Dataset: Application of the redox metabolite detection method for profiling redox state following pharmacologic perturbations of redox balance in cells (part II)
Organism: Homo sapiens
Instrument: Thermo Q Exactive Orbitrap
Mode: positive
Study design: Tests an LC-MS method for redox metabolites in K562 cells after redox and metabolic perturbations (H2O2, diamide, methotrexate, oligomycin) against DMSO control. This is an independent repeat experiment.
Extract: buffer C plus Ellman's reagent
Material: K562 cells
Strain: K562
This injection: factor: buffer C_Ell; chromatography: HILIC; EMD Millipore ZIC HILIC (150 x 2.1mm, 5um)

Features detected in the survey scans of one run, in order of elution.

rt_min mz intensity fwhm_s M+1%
2.09 749.583 2.4e5 24 -
2.13 102.128 4.9e5 69 -
2.13 817.647 3.7e5 41 -
2.13 464.373 3.6e5 56 -
2.13 221.165 3.4e5 9 -
2.13 790.563 2.9e5 19 -
2.13 797.621 2.0e5 24 -
2.13 741.524 1.6e5 26 -
2.16 210.196 7.8e5 73 -
2.16 167.154 4.0e5 62 -
2.16 237.196 3.8e5 54 -
2.16 760.675 3.7e5 13 -
2.16 674.510 3.4e5 17 -
2.16 759.634 3.3e5 17 -
2.16 125.000 2.9e5 19 -
2.16 870.690 2.6e5 28 -
2.16 657.233 2.0e5 13 -
2.20 184.181 4.9e5 126 -
2.20 138.102 4.5e5 64 -
2.20 219.112 4.3e5 11 -
2.20 279.158 2.7e5 50 -
2.20 123.091 2.5e5 9 -
2.20 280.238 2.5e5 9 -
2.20 778.570 2.4e5 13 -
2.20 163.133 2.3e5 9 -
2.20 142.122 2.3e5 9 -
2.20 844.670 2.3e5 22 -
2.20 182.165 1.9e5 50 -
2.20 87.175 1.2e5 19 -
2.23 222.031 9.2e5 6 -
2.23 619.162 5.5e5 19 48
2.23 125.090 4.8e5 26 -
2.23 202.086 3.6e5 11 -
2.23 776.606 3.1e5 17 -
2.23 798.597 2.7e5 28 -
2.23 351.100 1.9e5 9 -
2.23 183.149 1.6e5 43 -
2.23 119.085 1.5e5 11 -
2.23 83.067 1.4e5 11 -
2.23 90.513 1.1e5 17 -
2.27 184.060 7.5e5 13 -
2.27 454.109 7.0e5 11 -
2.27 601.268 6.5e5 9 -
2.27 196.097 5.0e5 9 -
2.27 799.667 2.4e5 17 -
2.27 536.165 2.2e5 50 -
2.27 420.318 2.0e5 45 -
2.27 798.634 1.9e5 17 -
2.27 709.546 1.8e5 19 -
2.27 308.206 1.8e5 14 -
2.27 753.558 1.7e5 24 -
2.27 774.540 1.4e5 11 -
2.27 778.536 1.3e5 9 -
2.27 731.576 1.2e5 9 -
2.31 239.066 2.5e5 17 -
2.31 356.279 2.4e5 45 -
2.31 296.135 2.3e5 13 -
2.31 204.123 2.2e5 9 -
2.31 428.373 1.6e5 39 -
2.31 821.622 1.6e5 11 -
2.31 136.076 1.6e5 15 -
2.31 87.621 1.2e5 9 -
2.34 105.037 6.7e5 11 -
2.34 529.356 1.2e5 19 -
2.38 177.112 6.2e5 15 -
2.38 308.069 3.9e5 22 -
2.38 133.086 3.1e5 13 -
2.38 227.175 2.1e5 11 -
2.38 328.011 1.5e5 35 -
2.38 211.180 1.4e5 22 -
2.38 488.357 1.1e5 9 -
2.38 856.582 9.0e4 9 -
2.38 869.679 8.7e4 9 -
2.41 152.047 5.4e5 54 -
2.41 158.117 1.8e5 24 -
2.41 193.002 1.5e5 39 -
2.41 576.410 1.3e5 37 -
2.41 252.996 1.3e5 11 -
2.41 205.086 1.1e5 9 -
2.41 75.093 1.0e5 28 -
2.41 158.137 9.7e4 13 -
2.45 267.144 2.6e5 17 -
2.45 798.538 2.3e5 45 -
2.45 169.133 1.8e5 22 -
2.45 722.508 1.3e5 30 -
2.45 610.182 1.2e5 30 -
2.49 127.039 6.7e5 11 -
2.49 214.107 2.4e5 15 -
2.49 167.081 2.1e5 9 -
2.49 147.092 9.5e4 11 -
2.49 302.305 8.1e4 9 -
2.52 197.081 4.0e5 13 -
2.52 125.107 3.4e5 13 -
2.52 242.284 8.4e4 9 -
2.56 181.026 1.4e5 9 -
2.56 216.123 8.9e4 17 -
2.56 225.160 8.2e4 9 -
2.56 460.269 7.3e4 11 -
2.59 125.071 3.7e5 15 -
2.59 154.044 1.7e5 37 -
2.59 339.344 1.6e5 39 -
2.59 191.164 1.5e5 43 -
2.59 82.956 1.5e5 26 -
2.59 208.169 1.4e5 32 -
2.59 219.174 1.4e5 37 -
2.59 158.096 1.2e5 32 -
2.59 793.555 1.1e5 11 -
2.59 824.555 9.6e4 9 -
2.59 123.055 8.9e4 22 -
2.59 538.519 7.8e4 15 -
2.59 84.396 6.9e4 11 -
2.59 437.047 6.9e4 11 -
2.63 158.154 3.0e5 54 -
2.63 229.154 2.5e5 37 -
2.63 122.096 2.3e5 50 -
2.63 440.267 1.6e5 28 -
2.63 568.991 1.3e5 11 -
2.63 728.520 1.2e5 11 -
2.67 89.060 9.4e5 11 -
2.67 133.086 3.7e5 11 -
2.67 179.081 2.4e5 22 -
2.67 209.128 2.1e5 22 -
2.67 187.126 1.8e5 50 -
2.67 76.039 1.5e5 17 -
2.67 107.070 1.0e5 9 -
2.67 272.294 9.9e4 11 -
2.67 664.460 9.7e4 24 -
2.67 159.117 9.7e4 19 -
2.67 143.154 9.3e4 19 -
2.67 116.016 8.9e4 9 -
2.70 402.357 6.8e5 45 25
2.70 260.185 5.2e5 19 -
2.70 515.169 4.9e5 41 -
2.70 170.045 4.8e5 13 -
2.70 431.036 4.3e5 26 18
2.70 206.138 4.0e5 15 -
2.70 251.123 3.0e5 17 -
2.70 188.055 2.5e5 17 -
2.70 240.142 2.1e5 24 -
2.70 280.175 1.7e5 24 -
2.70 91.054 1.6e5 19 -
2.70 368.424 1.5e5 19 -
2.70 165.048 1.4e5 9 -
2.70 799.542 1.3e5 28 -
2.70 346.258 1.2e5 9 -
2.70 537.166 9.5e4 11 -
2.70 130.050 9.1e4 15 -
2.70 142.123 9.1e4 15 -
2.70 692.521 8.4e4 11 -
2.74 298.079 2.9e5 13 -
2.74 214.091 2.3e5 50 -
2.74 171.138 2.0e5 41 -
2.74 177.127 1.7e5 39 -
2.74 509.184 1.6e5 13 -
2.74 74.060 1.2e5 13 -
2.74 185.128 1.1e5 9 -
2.74 199.169 1.1e5 28 -
2.74 438.378 8.6e4 11 -
2.77 211.107 2.6e5 13 -
2.77 251.000 2.2e5 54 -
2.77 161.096 1.7e5 28 -
2.77 214.253 1.5e5 24 -
2.77 74.098 1.5e5 13 -
2.77 181.108 1.4e5 11 -
2.77 241.154 1.3e5 17 -
2.77 136.021 1.3e5 28 -
2.81 175.119 3.1e5 11 -
2.81 86.060 2.4e5 9 -
2.81 169.097 2.3e5 13 -
2.81 296.098 2.2e5 11 -
2.81 195.101 7.1e4 9 -
2.85 170.096 4.4e5 69 -
2.85 213.098 3.8e5 54 -
2.85 277.199 3.7e5 54 -
2.85 132.102 2.7e5 54 -
2.85 104.070 2.7e5 45 -
2.85 409.183 2.6e5 24 -
2.85 314.180 1.7e5 22 -
2.85 532.384 1.7e5 19 -
2.85 100.076 1.5e5 24 -
2.85 488.358 1.3e5 24 -
2.85 289.248 9.6e4 15 -
2.88 180.065 6.5e5 17 -
2.88 332.330 6.4e5 86 -
2.88 178.122 3.7e5 41 -
2.88 304.299 3.6e5 30 -
2.88 172.115 3.4e5 56 -
2.88 431.383 3.3e5 52 -
2.88 428.275 3.0e5 52 -
2.88 105.033 2.7e5 6 -
2.88 244.263 2.7e5 22 -
2.88 144.065 2.3e5 9 -
2.88 244.190 2.3e5 32 -
2.88 374.062 2.1e5 37 -
2.88 211.144 1.3e5 9 -
2.88 256.175 1.3e5 9 -
2.88 112.087 1.0e5 11 -
2.92 155.081 6.2e5 22 -
2.92 268.960 4.6e5 41 -
2.92 340.267 2.2e5 35 -
